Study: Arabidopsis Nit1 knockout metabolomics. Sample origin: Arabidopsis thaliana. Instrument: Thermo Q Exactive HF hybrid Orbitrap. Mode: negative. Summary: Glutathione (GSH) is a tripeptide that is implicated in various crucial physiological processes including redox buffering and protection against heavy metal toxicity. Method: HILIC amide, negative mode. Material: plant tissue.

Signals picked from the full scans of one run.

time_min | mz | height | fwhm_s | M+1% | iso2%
5.96 | 717.109 | 2.9e5 | 3 | 36 | -
5.96 | 91.002 | 2.0e6 | 4 | - | -
5.96 | 115.002 | 1.8e6 | 7 | - | -
5.96 | 84.769 | 1.6e6 | 6 | - | -
5.96 | 163.039 | 4.7e5 | 4 | - | -
5.96 | 337.151 | 4.5e5 | 3 | - | -
5.96 | 371.135 | 4.1e5 | 3 | - | -
5.96 | 179.071 | 3.8e5 | 4 | - | -
5.96 | 337.363 | 3.4e5 | 3 | - | -
5.97 | 84.768 | 2.7e6 | 6 | - | -
5.97 | 71.013 | 2.0e6 | 6 | 4 | -
5.97 | 164.047 | 1.7e6 | 6 | - | -
5.97 | 208.037 | 1.6e6 | 6 | - | -
5.97 | 321.062 | 1.2e6 | 6 | 21 | -
5.97 | 75.462 | 6.9e5 | 5 | - | -
5.97 | 421.050 | 6.7e5 | 2 | - | -
5.97 | 193.014 | 6.6e5 | 6 | - | -
5.97 | 422.042 | 5.3e5 | 2 | - | -
5.97 | 510.075 | 3.5e5 | 1 | - | -
5.97 | 71.011 | 3.5e5 | 7 | - | -
5.98 | 419.029 | 4.0e6 | 1 | 14 | -
5.98 | 557.022 | 1.1e6 | 2 | - | -
5.98 | 817.145 | 1.1e6 | 2 | 37 | -
5.98 | 259.013 | 9.9e5 | 2 | - | -
5.98 | 98.955 | 9.5e5 | 4 | - | -
5.98 | 119.266 | 9.4e5 | 3 | - | -
5.98 | 315.012 | 5.5e5 | 1 | - | -
5.98 | 85.019 | 4.9e5 | 6 | - | -
5.98 | 176.916 | 4.6e5 | 4 | - | -
5.98 | 283.086 | 4.5e5 | 6 | - | -
5.98 | 119.269 | 4.4e5 | 2 | - | -
5.98 | 310.093 | 3.6e5 | 3 | - | -
5.98 | 575.033 | 3.4e5 | 2 | - | -
5.98 | 331.574 | 2.7e5 | 4 | - | -
5.98 | 144.908 | 1.8e6 | 2 | - | -
5.99 | 225.865 | 5.0e5 | 2 | - | -
6.00 | 226.862 | 3.3e6 | 2 | - | -
6.00 | 241.002 | 1.8e6 | 4 | - | -
6.00 | 563.102 | 8.4e5 | 3 | - | -
6.00 | 222.998 | 8.0e5 | 4 | - | -
6.00 | 379.943 | 5.9e5 | 3 | - | -
6.00 | 320.959 | 5.5e5 | 3 | - | -
6.00 | 196.923 | 3.9e5 | 4 | - | -
6.00 | 80.964 | 3.8e5 | 2 | - | -
6.00 | 258.062 | 3.0e5 | 3 | - | -
6.00 | 146.904 | 2.9e5 | 2 | - | -
6.01 | 527.011 | 1.9e6 | 3 | 24 | 14
6.01 | 111.763 | 1.4e6 | 3 | - | -
6.01 | 438.998 | 1.3e6 | 8 | 29 | -
6.01 | 111.766 | 7.5e5 | 3 | - | -
6.01 | 787.136 | 5.5e5 | 2 | 33 | -
6.02 | 545.022 | 4.9e5 | 3 | - | -
6.02 | 895.117 | 4.5e5 | 2 | 43 | -
6.02 | 285.001 | 3.6e5 | 2 | - | -
6.02 | 100.932 | 6.4e5 | 13 | - | -
6.02 | 95.951 | 2.9e5 | 3 | - | -
6.03 | 496.079 | 1.8e6 | 2 | 28 | -
6.03 | 372.043 | 5.1e5 | 3 | 20 | -
6.03 | 101.507 | 3.5e5 | 2 | - | -
6.03 | 205.044 | 3.1e5 | 3 | - | -
6.03 | 301.020 | 2.8e5 | 3 | - | -
6.03 | 402.068 | 2.6e5 | 8 | - | -
6.04 | 99.008 | 6.8e5 | 3 | - | -
6.04 | 398.021 | 2.4e5 | 2 | - | -
6.05 | 133.050 | 6.4e5 | 4 | - | -
6.05 | 369.083 | 1.3e6 | 6 | - | -
6.05 | 115.002 | 6.3e5 | 7 | - | -
6.05 | 675.106 | 4.4e5 | 2 | 26 | -
6.05 | 338.952 | 2.7e5 | 10 | - | -
6.07 | 439.161 | 1.2e6 | 6 | 24 | 2
6.07 | 111.008 | 5.5e5 | 4 | - | -
6.08 | 323.089 | 2.7e6 | 2 | 17 | 3
6.08 | 132.867 | 4.2e5 | 4 | - | -
6.08 | 339.091 | 3.6e5 | 6 | - | -
6.08 | 535.146 | 3.3e5 | 3 | 37 | -
6.08 | 365.036 | 2.4e5 | 9 | 19 | -
6.09 | 91.002 | 2.0e6 | 8 | - | -
6.09 | 139.998 | 6.6e5 | 2 | 7 | -
6.09 | 293.070 | 5.5e5 | 10 | - | -
6.09 | 188.035 | 3.3e5 | 3 | 9 | -
6.09 | 112.987 | 3.6e5 | 5 | - | -
6.09 | 463.173 | 3.3e5 | 3 | 28 | -
6.09 | 161.008 | 3.2e5 | 3 | - | -
6.11 | 267.074 | 4.8e5 | 3 | 15 | -
6.11 | 416.122 | 4.7e5 | 2 | 22 | -
6.11 | 353.172 | 4.3e5 | 2 | 14 | -
6.11 | 361.114 | 3.8e5 | 2 | 14 | -
6.12 | 129.018 | 1.3e6 | 6 | - | -
6.12 | 132.867 | 4.5e5 | 7 | - | -
6.13 | 418.085 | 1.2e6 | 2 | 14 | 9
6.13 | 659.124 | 1.1e6 | 2 | 25 | 11
6.13 | 463.049 | 4.9e5 | 2 | 21 | -
6.13 | 514.157 | 2.7e5 | 2 | - | -
6.14 | 99.008 | 1.2e6 | 4 | 5 | -
6.14 | 146.965 | 3.2e5 | 3 | - | -
6.14 | 325.078 | 2.8e5 | 5 | 18 | -
6.15 | 236.005 | 2.6e6 | 9 | 7 | 2
6.15 | 173.008 | 2.5e6 | 10 | - | -
6.15 | 341.124 | 1.9e6 | 5 | 16 | 3
6.15 | 500.157 | 1.8e6 | 5 | 24 | -
6.15 | 142.998 | 1.4e6 | 9 | - | -
6.15 | 129.018 | 1.1e6 | 4 | - | -
6.15 | 133.050 | 9.9e5 | 9 | 7 | -
6.15 | 111.008 | 6.4e5 | 6 | - | -
6.15 | 89.023 | 4.5e5 | 4 | - | -
6.15 | 124.983 | 4.0e5 | 1 | - | -
6.15 | 242.015 | 3.4e5 | 9 | - | -
6.15 | 228.037 | 3.3e5 | 9 | - | -
6.15 | 175.024 | 3.2e5 | 12 | - | -
6.15 | 424.050 | 3.1e5 | 7 | - | -
6.15 | 224.005 | 3.0e5 | 9 | - | -
6.15 | 179.038 | 2.7e5 | 11 | - | -
6.15 | 496.059 | 2.6e5 | 2 | - | -
6.16 | 549.086 | 1.2e6 | 3 | 25 | 11
6.16 | 99.008 | 1.1e6 | 9 | - | -
6.16 | 345.109 | 6.2e5 | 4 | 16 | -
6.16 | 446.116 | 6.1e5 | 2 | 18 | -
6.16 | 112.987 | 4.0e5 | 3 | - | -
6.16 | 145.013 | 3.9e5 | 10 | - | -
6.16 | 306.077 | 3.2e5 | 2 | - | -
6.16 | 242.052 | 2.9e5 | 10 | - | -
6.16 | 85.028 | 2.6e5 | 10 | - | -
6.16 | 610.200 | 2.5e5 | 2 | 51 | -
6.16 | 184.032 | 2.5e5 | 2 | - | -
6.16 | 495.076 | 7.4e5 | 3 | 21 | -
6.17 | 112.984 | 3.4e5 | 3 | - | -
6.18 | 134.864 | 3.0e5 | 11 | - | -
6.19 | 481.174 | 9.7e5 | 3 | 21 | -
6.19 | 236.056 | 7.5e5 | 5 | 13 | -
6.19 | 187.861 | 6.5e5 | 2 | - | -
6.19 | 355.104 | 5.5e5 | 4 | 17 | -
6.19 | 214.880 | 5.0e5 | 2 | - | -
6.19 | 695.214 | 4.2e5 | 2 | - | -
6.19 | 115.002 | 3.4e5 | 3 | - | -
6.19 | 181.017 | 3.1e5 | 9 | - | -
6.19 | 339.109 | 2.8e5 | 2 | - | -
6.19 | 480.177 | 2.6e5 | 2 | - | -
6.19 | 423.095 | 2.5e5 | 2 | - | -
6.20 | 427.062 | 1.1e6 | 4 | 14 | -
6.20 | 189.857 | 4.7e5 | 2 | - | -
6.20 | 160.841 | 2.8e5 | 1 | - | -
6.20 | 144.922 | 2.7e5 | 12 | - | -
6.20 | 302.052 | 2.6e5 | 3 | - | -
6.20 | 384.061 | 6.1e5 | 8 | - | -
6.21 | 534.129 | 3.7e6 | 9 | 26 | -
6.21 | 217.035 | 8.2e5 | 3 | - | -
6.21 | 357.120 | 6.6e5 | 3 | - | -
6.21 | 278.011 | 3.0e5 | 2 | - | -
6.22 | 550.161 | 2.2e6 | 3 | 28 | -
6.22 | 80.964 | 3.9e5 | 3 | - | -
6.22 | 93.972 | 1.3e6 | 2 | - | -
6.23 | 79.954 | 3.3e6 | 2 | - | -
6.23 | 97.276 | 2.6e6 | 3 | - | -
6.23 | 190.788 | 2.3e6 | 2 | - | -
6.23 | 533.145 | 1.9e6 | 2 | - | -
6.23 | 122.975 | 1.1e6 | 5 | - | -
6.23 | 97.278 | 1.1e6 | 3 | - | -
6.23 | 81.952 | 1.0e6 | 3 | - | -
6.23 | 196.339 | 5.2e5 | 4 | - | -
6.23 | 191.797 | 4.2e5 | 4 | - | -
6.24 | 197.392 | 2.5e6 | 3 | - | -
6.24 | 304.248 | 4.6e5 | 4 | - | -
6.24 | 106.980 | 4.6e5 | 4 | - | -
6.24 | 63.961 | 3.1e5 | 3 | - | -
6.25 | 79.955 | 3.9e6 | 3 | - | -
6.26 | 193.309 | 2.7e6 | 3 | - | -
6.26 | 194.795 | 2.6e6 | 4 | - | -
6.26 | 93.972 | 1.3e6 | 3 | - | -
6.26 | 368.066 | 8.7e5 | 6 | - | -
6.26 | 388.083 | 8.4e5 | 3 | - | -
6.26 | 80.964 | 4.5e5 | 2 | - | -
6.27 | 374.113 | 3.5e6 | 7 | 13 | -
6.27 | 293.975 | 2.9e6 | 6 | 8 | -
6.27 | 194.792 | 1.7e6 | 3 | - | -
6.27 | 388.071 | 1.2e6 | 4 | - | -
6.27 | 190.790 | 1.1e6 | 2 | - | -
6.28 | 100.932 | 1.0e6 | 3 | - | -
6.28 | 562.163 | 5.9e5 | 2 | - | -
6.28 | 530.081 | 1.2e6 | 2 | - | -
6.28 | 380.983 | 3.4e5 | 3 | - | -
6.29 | 223.024 | 1.5e6 | 5 | - | -
6.29 | 340.076 | 1.4e6 | 9 | - | -
6.29 | 540.139 | 1.2e6 | 3 | - | -
6.29 | 374.076 | 1.2e6 | 4 | 15 | -
6.29 | 365.124 | 8.2e5 | 3 | - | -
6.29 | 300.094 | 7.8e5 | 3 | - | -
6.29 | 133.049 | 6.9e5 | 2 | - | -
6.29 | 262.037 | 6.5e5 | 7 | - | -
6.29 | 535.147 | 5.2e5 | 2 | - | -
6.29 | 224.064 | 4.6e5 | 7 | - | -
6.29 | 115.919 | 4.0e5 | 7 | - | -
6.29 | 96.519 | 3.1e5 | 9 | - | -
6.29 | 302.052 | 2.7e5 | 3 | - | -
6.29 | 560.181 | 2.6e5 | 1 | - | -
6.30 | 427.062 | 1.6e6 | 8 | 13 | -
6.30 | 129.018 | 5.9e5 | 3 | - | -
6.30 | 133.013 | 3.2e5 | 8 | - | -
6.30 | 144.922 | 3.2e5 | 17 | - | -
6.30 | 404.087 | 2.8e5 | 3 | - | -
6.30 | 413.085 | 2.6e5 | 2 | - | -
6.30 | 666.245 | 8.3e5 | 3 | - | -
6.30 | 231.932 | 8.1e5 | 13 | - | -
6.30 | 473.203 | 4.1e5 | 3 | - | -
6.30 | 173.925 | 2.5e5 | 3 | - | -
6.31 | 278.011 | 3.5e5 | 9 | - | -
6.31 | 506.120 | 3.5e5 | 2 | - | -
6.32 | 411.088 | 2.1e6 | 7 | 13 | -
6.32 | 89.023 | 3.3e5 | 15 | - | -
6.33 | 523.161 | 2.9e6 | 3 | 22 | 4
6.33 | 133.050 | 9.2e5 | 3 | - | -
6.33 | 189.857 | 6.5e5 | 9 | - | -
6.33 | 214.880 | 6.4e5 | 16 | - | -
6.33 | 166.050 | 2.8e5 | 3 | - | -
6.34 | 175.024 | 1.1e6 | 2 | - | -
6.34 | 693.220 | 3.2e5 | 2 | 29 | -
6.34 | 361.115 | 2.5e5 | 3 | - | -
6.35 | 663.209 | 2.9e6 | 3 | 35 | 9
6.35 | 514.157 | 1.2e6 | 3 | 25 | -
6.35 | 468.151 | 5.7e5 | 2 | - | -
6.35 | 193.997 | 3.7e5 | 6 | - | -
6.36 | 531.100 | 6.4e5 | 5 | 21 | -
6.36 | 242.052 | 4.3e5 | 10 | - | -
6.37 | 150.041 | 8.1e5 | 3 | - | -
6.37 | 406.101 | 3.3e5 | 2 | - | -
6.37 | 200.056 | 2.6e5 | 16 | - | -
6.37 | 189.030 | 2.4e5 | 3 | - | -
6.38 | 666.245 | 1.3e6 | 2 | 29 | 10
6.38 | 139.984 | 6.4e5 | 3 | - | -
6.38 | 427.198 | 6.1e5 | 3 | 18 | -
6.38 | 473.203 | 3.8e5 | 2 | 25 | -
6.38 | 812.321 | 3.7e5 | 5 | - | -
6.38 | 534.183 | 3.0e5 | 2 | 19 | -
6.38 | 71.012 | 2.5e5 | 8 | - | -
6.38 | 194.096 | 3.5e5 | 5 | - | -
6.38 | 179.055 | 3.2e5 | 12 | - | -
6.38 | 682.240 | 2.4e5 | 2 | 28 | -
6.39 | 91.002 | 1.9e6 | 16 | 3 | -
6.39 | 481.060 | 1.2e6 | 3 | 20 | 10
6.41 | 423.095 | 3.1e6 | 6 | 14 | 3
6.41 | 617.263 | 7.0e5 | 5 | 46 | 8
6.41 | 528.176 | 4.0e5 | 2 | 21 | -
6.42 | 228.037 | 2.1e6 | 8 | 7 | -
6.42 | 335.135 | 6.9e5 | 2 | 18 | -
6.42 | 129.019 | 6.3e5 | 4 | - | -
6.42 | 185.031 | 4.0e5 | 8 | - | -
6.42 | 396.115 | 2.7e5 | 3 | - | -
6.43 | 258.062 | 1.0e6 | 4 | 12 | -
6.43 | 240.051 | 2.9e5 | 5 | - | -
6.44 | 100.932 | 7.4e5 | 9 | - | -
6.44 | 804.205 | 6.1e5 | 4 | 40 | 15
6.44 | 223.097 | 3.9e5 | 4 | 14 | -
6.44 | 327.130 | 2.6e5 | 3 | - | -
6.45 | 144.029 | 1.8e6 | 2 | 6 | -
6.45 | 323.135 | 3.6e5 | 3 | 15 | -
6.45 | 351.120 | 1.7e6 | 3 | 18 | 3
6.45 | 546.177 | 1.5e6 | 3 | 22 | 5
6.45 | 414.116 | 1.2e6 | 3 | 20 | -
6.45 | 609.147 | 7.6e5 | 5 | 33 | 7
6.45 | 336.058 | 6.3e5 | 3 | 12 | -
6.46 | 166.017 | 9.5e5 | 3 | 4 | 5
6.46 | 500.157 | 7.0e5 | 3 | 32 | 8
6.46 | 473.167 | 5.7e5 | 3 | 26 | -
6.46 | 672.143 | 3.8e5 | 5 | 31 | 5
6.46 | 429.177 | 3.0e5 | 3 | 20 | -
6.48 | 112.984 | 3.5e5 | 2 | - | -
6.49 | 133.050 | 1.2e6 | 11 | - | -
6.49 | 264.088 | 9.0e5 | 2 | 12 | -
6.49 | 111.008 | 4.0e5 | 14 | - | -
6.49 | 419.092 | 3.1e5 | 2 | 18 | -
6.49 | 242.015 | 2.5e5 | 15 | - | -
6.50 | 252.147 | 4.1e5 | 2 | - | -
6.50 | 432.101 | 2.5e5 | 3 | - | -
6.53 | 369.083 | 8.7e5 | 3 | 18 | -
6.53 | 241.899 | 2.4e5 | 3 | - | -
6.53 | 236.005 | 1.9e6 | 16 | - | -
6.53 | 343.067 | 6.1e5 | 2 | 13 | -
6.53 | 146.965 | 5.9e5 | 4 | - | -
6.53 | 279.027 | 5.4e5 | 7 | 9 | 4
6.53 | 404.070 | 4.1e5 | 2 | - | -
6.53 | 295.001 | 2.9e5 | 8 | - | -
6.53 | 442.130 | 2.6e5 | 2 | - | -
6.54 | 187.860 | 1.2e6 | 7 | - | -
6.54 | 133.050 | 1.1e6 | 6 | - | -
6.54 | 247.072 | 1.1e6 | 5 | - | -
6.54 | 111.008 | 4.5e5 | 2 | - | -
6.54 | 310.068 | 2.9e5 | 2 | - | -
6.54 | 546.177 | 2.4e5 | 2 | - | -
6.55 | 162.838 | 1.5e6 | 1 | - | -
6.55 | 414.116 | 2.9e5 | 3 | 13 | -
6.56 | 99.008 | 2.1e6 | 3 | - | -
6.56 | 134.894 | 2.9e6 | 1 | - | -
6.56 | 255.822 | 2.2e6 | 3 | - | -
6.56 | 257.819 | 2.2e6 | 3 | - | -
6.56 | 259.816 | 7.8e5 | 3 | - | -
6.56 | 85.028 | 4.7e5 | 2 | - | -
6.56 | 193.815 | 4.5e5 | 3 | - | -
6.56 | 174.839 | 3.1e5 | 2 | - | -
6.56 | 179.840 | 3.0e5 | 2 | - | -
6.56 | 172.842 | 3.0e5 | 2 | - | -
6.56 | 181.837 | 3.0e5 | 2 | - | -
6.56 | 310.034 | 2.5e5 | 2 | - | -
6.57 | 91.002 | 1.7e6 | 3 | - | -
6.57 | 96.959 | 1.4e6 | 3 | - | -
6.57 | 205.839 | 8.8e5 | 2 | - | -
6.57 | 207.836 | 7.7e5 | 2 | - | -
6.57 | 71.013 | 7.2e5 | 2 | - | -
6.57 | 215.868 | 2.9e5 | 2 | - | -
6.57 | 119.906 | 2.9e5 | 2 | - | -
6.57 | 125.872 | 2.8e5 | 3 | - | -
6.58 | 285.062 | 3.7e6 | 4 | 13 | 3
6.58 | 572.061 | 6.4e5 | 2 | - | -
6.58 | 717.218 | 5.5e5 | 2 | 37 | 42
6.58 | 116.927 | 3.6e5 | 9 | - | -
6.59 | 208.985 | 3.5e6 | 6 | 7 | -
6.59 | 111.008 | 2.0e6 | 3 | - | -
6.59 | 123.026 | 1.1e6 | 2 | - | -
6.59 | 229.000 | 1.0e6 | 7 | - | -
6.59 | 100.932 | 9.4e5 | 8 | - | -
6.59 | 226.012 | 7.7e5 | 5 | - | -
6.59 | 158.846 | 6.4e5 | 7 | - | -
6.59 | 369.083 | 6.0e5 | 3 | - | -
6.59 | 354.156 | 5.5e5 | 2 | - | -
6.59 | 123.029 | 5.4e5 | 2 | - | -
6.59 | 371.099 | 5.3e5 | 2 | - | -
6.59 | 496.098 | 5.3e5 | 2 | - | -
6.59 | 100.003 | 4.9e5 | 4 | - | -
6.59 | 301.020 | 4.9e5 | 6 | - | -
6.59 | 250.094 | 4.7e5 | 4 | - | -
6.59 | 548.178 | 4.6e5 | 2 | - | -
6.59 | 226.983 | 4.4e5 | 7 | - | -
6.59 | 133.013 | 4.2e5 | 7 | - | -
6.59 | 170.832 | 4.0e5 | 7 | - | -
6.59 | 291.036 | 3.2e5 | 3 | - | -
6.59 | 235.028 | 3.0e5 | 3 | - | -
6.59 | 256.046 | 2.8e5 | 3 | - | -
6.59 | 321.109 | 2.7e5 | 2 | - | -
6.59 | 550.063 | 2.7e5 | 3 | - | -
6.59 | 159.844 | 2.6e5 | 5 | - | -
6.59 | 263.023 | 3.0e6 | 3 | 10 | -
6.59 | 609.147 | 1.8e6 | 5 | 32 | 8
6.59 | 228.037 | 1.5e6 | 5 | - | -
6.59 | 145.013 | 1.1e6 | 8 | - | -
6.59 | 175.024 | 1.1e6 | 7 | - | -
6.59 | 92.927 | 9.9e5 | 2 | - | -
6.59 | 471.151 | 9.8e5 | 5 | 30 | -
6.59 | 317.101 | 8.8e5 | 2 | - | -
6.59 | 273.075 | 5.8e5 | 3 | - | -
6.59 | 645.124 | 5.1e5 | 2 | - | -
6.59 | 172.957 | 4.2e5 | 5 | - | -
6.59 | 227.056 | 3.8e5 | 7 | - | -
6.59 | 214.072 | 3.6e5 | 4 | - | -
6.59 | 491.900 | 3.3e5 | 3 | - | -
6.59 | 563.178 | 3.1e5 | 2 | - | -
6.60 | 108.901 | 4.9e5 | 2 | - | -
6.60 | 154.849 | 3.1e5 | 5 | - | -
6.61 | 139.998 | 7.0e5 | 2 | - | -
6.61 | 252.074 | 2.5e5 | 3 | - | -
6.62 | 129.018 | 2.9e6 | 7 | - | -
6.62 | 367.094 | 1.6e6 | 3 | 24 | -
6.62 | 112.987 | 1.5e6 | 6 | - | -
6.62 | 136.891 | 1.4e6 | 5 | - | -
6.62 | 220.028 | 1.1e6 | 3 | - | -
6.62 | 373.081 | 9.3e5 | 3 | 14 | 19
6.62 | 80.974 | 8.1e5 | 4 | - | -
6.62 | 70.945 | 7.7e5 | 4 | - | -
6.62 | 163.024 | 7.4e5 | 4 | - | -
6.62 | 219.014 | 7.2e5 | 4 | - | -
6.62 | 87.007 | 7.1e5 | 6 | - | -
6.62 | 183.015 | 6.4e5 | 5 | - | -
6.62 | 185.031 | 6.1e5 | 6 | - | -
6.62 | 147.029 | 6.0e5 | 7 | - | -
6.62 | 135.894 | 5.2e5 | 9 | - | -
6.62 | 179.038 | 3.6e5 | 7 | - | -
6.62 | 156.846 | 3.4e5 | 5 | - | -
6.62 | 132.922 | 3.1e5 | 3 | - | -
6.62 | 236.929 | 3.0e5 | 4 | - | -
6.62 | 477.260 | 2.7e5 | 2 | - | -
6.62 | 103.002 | 2.5e5 | 4 | - | -
6.62 | 144.001 | 2.5e5 | 5 | - | -
6.62 | 132.899 | 2.4e5 | 9 | - | -
6.62 | 385.114 | 2.4e5 | 3 | - | -
6.63 | 223.097 | 9.3e5 | 5 | 13 | -
6.63 | 179.107 | 5.7e5 | 3 | - | -
6.63 | 82.971 | 3.6e5 | 4 | - | -
6.63 | 478.154 | 3.4e5 | 2 | - | -
6.63 | 325.093 | 3.1e5 | 5 | - | -
6.63 | 191.034 | 2.3e6 | 3 | 10 | -
6.63 | 475.065 | 3.5e5 | 3 | 23 | 31
6.63 | 514.131 | 2.7e5 | 3 | - | -
6.64 | 427.161 | 1.7e6 | 5 | 20 | 3
6.64 | 96.968 | 1.3e6 | 5 | - | -
6.64 | 72.942 | 6.1e5 | 4 | - | -
6.64 | 174.946 | 4.2e5 | 4 | - | -
6.64 | 731.197 | 3.4e5 | 2 | - | -
6.64 | 389.124 | 3.0e5 | 4 | - | -
6.64 | 233.096 | 2.5e5 | 2 | - | -
6.65 | 208.934 | 1.8e6 | 4 | - | -
6.65 | 182.031 | 1.2e6 | 4 | - | -
6.65 | 210.931 | 1.1e6 | 2 | - | -
6.65 | 215.032 | 7.1e5 | 5 | - | -
